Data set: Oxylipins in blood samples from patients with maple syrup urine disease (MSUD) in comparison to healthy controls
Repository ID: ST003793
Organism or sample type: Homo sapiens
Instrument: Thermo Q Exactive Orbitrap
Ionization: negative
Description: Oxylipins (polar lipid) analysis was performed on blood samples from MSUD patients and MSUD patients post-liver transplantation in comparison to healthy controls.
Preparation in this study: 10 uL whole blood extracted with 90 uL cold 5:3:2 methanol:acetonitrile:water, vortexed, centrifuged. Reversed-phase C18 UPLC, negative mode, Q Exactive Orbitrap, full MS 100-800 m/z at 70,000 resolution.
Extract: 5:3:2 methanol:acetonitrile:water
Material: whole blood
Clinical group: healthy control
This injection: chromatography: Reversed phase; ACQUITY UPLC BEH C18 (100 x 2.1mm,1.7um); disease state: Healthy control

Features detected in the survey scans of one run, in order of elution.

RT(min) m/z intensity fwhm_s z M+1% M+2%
0.82 380.999 5.0e4 3 - - -
0.86 124.014 2.3e5 2 - - -
0.86 105.018 1.8e5 1 - - -
0.86 136.014 8.4e4 2 - - -
0.86 133.049 4.1e5 1 - - -
0.86 338.067 4.0e5 2 - - -
0.86 120.019 2.6e5 8 - - -
0.86 196.061 2.3e5 2 - - -
0.86 322.071 1.3e5 1 - - -
0.87 153.066 4.6e5 60 - - -
0.87 219.077 4.6e5 2 - - -
0.87 211.083 4.6e5 2 - - -
0.87 290.088 4.4e5 2 - - -
0.87 181.036 4.2e5 1 - - -
0.87 245.114 3.9e5 2 - - -
0.87 373.210 3.7e5 2 - - -
0.87 277.015 3.5e5 2 - - -
0.87 305.045 3.4e5 2 - - -
0.87 125.023 3.3e5 2 - - -
0.87 197.067 3.2e5 2 - - -
0.87 185.056 3.2e5 2 - - -
0.87 328.059 3.2e5 2 - - -
0.87 169.061 3.2e5 14 - - -
0.87 218.103 3.1e5 2 - - -
0.87 231.044 3.0e5 2 - - -
0.87 173.986 2.9e5 2 - - -
0.87 298.070 2.8e5 2 - - -
0.87 229.058 2.7e5 1 - - -
0.87 709.118 2.6e5 5 - - -
0.87 214.072 2.6e5 2 - - -
0.87 239.059 2.5e5 2 - - -
0.87 227.103 2.5e5 3 - - -
0.87 160.061 2.5e5 2 - - -
0.87 135.030 2.5e5 2 - - -
0.87 201.037 2.5e5 2 - - -
0.87 320.063 2.4e5 3 - - -
0.87 150.055 2.4e5 2 - - -
0.87 116.034 2.4e5 8 - - -
0.87 340.117 2.3e5 2 - - -
0.87 144.065 2.2e5 4 - - -
0.87 131.034 2.2e5 2 - - -
0.87 253.119 2.2e5 1 - - -
0.87 116.049 2.2e5 1 - - -
0.87 187.108 2.1e5 1 - - -
0.87 241.012 2.1e5 4 - - -
0.87 111.007 2.1e5 2 - - -
0.87 229.155 2.0e5 2 - - -
0.87 304.061 1.9e5 2 - - -
0.87 222.991 1.9e5 2 - - -
0.87 212.056 1.9e5 1 - - -
0.87 293.115 1.8e5 2 - - -
0.87 162.956 1.7e5 2 - - -
0.87 272.089 1.7e5 3 - - -
0.87 171.113 1.6e5 1 - - -
0.87 173.008 1.6e5 2 - - -
0.87 418.129 1.6e5 1 - - -
0.87 208.983 1.5e5 2 - - -
0.87 276.085 1.5e5 1 - - -
0.87 404.043 1.4e5 2 - - -
0.87 269.088 1.3e5 2 - - -
0.87 188.056 1.3e5 6 - - -
0.87 261.055 1.3e5 1 - - -
0.87 269.115 1.3e5 1 - - -
0.87 187.001 1.3e5 2 - - -
0.87 168.066 1.3e5 2 - - -
0.87 144.029 1.3e5 1 - - -
0.87 158.045 1.2e5 3 - - -
0.87 217.083 1.1e5 1 - - -
0.87 174.040 1.1e5 1 - - -
0.87 183.015 1.1e5 4 - - -
0.87 102.018 9.9e4 6 - - -
0.87 146.982 4.5e5 3 - - -
0.87 300.005 4.0e5 7 - - -
0.87 178.061 4.0e5 7 - - -
0.87 155.045 3.9e5 8 - - -
0.87 315.042 3.8e5 9 - - -
0.87 232.059 3.7e5 2 - - -
0.87 141.029 3.5e5 7 - - -
0.87 222.030 3.3e5 2 - - -
0.87 305.070 3.1e5 5 - - -
0.87 261.040 2.9e5 3 - - -
0.87 192.077 2.8e5 22 - - -
0.87 163.027 2.7e5 3 - - -
0.87 151.061 2.5e5 8 - - -
0.87 157.061 2.5e5 61 - - -
0.87 652.194 2.5e5 2 - - -
0.87 219.088 2.4e5 8 - - -
0.87 271.070 2.4e5 3 - - -
0.87 110.023 2.4e5 10 - - -
0.87 184.061 2.4e5 4 - - -
0.87 194.946 2.3e5 9 - - -
0.87 261.073 2.2e5 10 - - -
0.87 142.050 2.2e5 16 - - -
0.87 343.003 2.2e5 12 - - -
0.87 101.023 2.2e5 4 - - -
0.87 273.073 2.0e5 7 - - -
0.87 167.045 2.0e5 7 - - -
0.87 316.151 1.9e5 3 - - -
0.87 177.040 1.9e5 5 - - -
0.87 131.045 1.8e5 5 - - -
